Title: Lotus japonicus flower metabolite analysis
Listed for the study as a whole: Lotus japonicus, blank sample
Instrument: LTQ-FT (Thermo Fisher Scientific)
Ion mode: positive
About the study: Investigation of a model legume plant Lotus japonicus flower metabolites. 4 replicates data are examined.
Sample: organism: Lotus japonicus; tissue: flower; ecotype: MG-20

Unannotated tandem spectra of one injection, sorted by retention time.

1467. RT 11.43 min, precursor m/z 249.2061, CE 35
<mzs>100.934 114.940 116.974 172.995 173.992 175.061 230.922</mzs>
<intensities>6 30 13 100 3 10 7</intensities>

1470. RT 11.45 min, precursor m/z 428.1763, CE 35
<mzs>266.087 267.122</mzs>
<intensities>100 3</intensities>

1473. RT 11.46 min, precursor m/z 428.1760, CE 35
<mzs>266.026</mzs>
<intensities>100</intensities>

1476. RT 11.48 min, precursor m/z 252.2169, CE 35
<mzs>207.029 208.230 233.052</mzs>
<intensities>100 9 3</intensities>

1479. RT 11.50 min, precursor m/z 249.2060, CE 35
<mzs>101.071 115.028 117.101 172.988 174.087 175.001 230.925</mzs>
<intensities>6 34 14 100 6 7 7</intensities>

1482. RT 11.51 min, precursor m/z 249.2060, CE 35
<mzs>114.984 117.005 173.026 174.159 175.096 231.065</mzs>
<intensities>38 12 100 5 6 5</intensities>

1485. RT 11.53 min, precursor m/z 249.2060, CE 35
<mzs>101.002 114.936 117.079 173.052 174.076 175.050 231.084</mzs>
<intensities>7 31 12 100 6 7 6</intensities>

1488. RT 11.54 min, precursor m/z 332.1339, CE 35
<mzs>152.147 170.065 314.186 315.291</mzs>
<intensities>7 21 100 18</intensities>

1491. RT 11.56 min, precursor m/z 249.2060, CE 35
<mzs>101.119 115.018 116.960 173.060 174.136 175.049 230.977</mzs>
<intensities>5 30 11 100 4 7 6</intensities>

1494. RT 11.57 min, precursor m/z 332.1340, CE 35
<mzs>108.025 152.058 170.019 314.095 315.123</mzs>
<intensities>3 8 13 100 16</intensities>

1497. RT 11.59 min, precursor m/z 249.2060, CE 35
<mzs>100.978 115.033 117.105 173.018 174.171 175.026 231.094</mzs>
<intensities>6 32 15 100 5 6 7</intensities>

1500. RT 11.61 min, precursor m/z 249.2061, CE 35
<mzs>101.068 114.989 117.045 173.014 175.156 231.071</mzs>
<intensities>6 30 11 100 7 7</intensities>
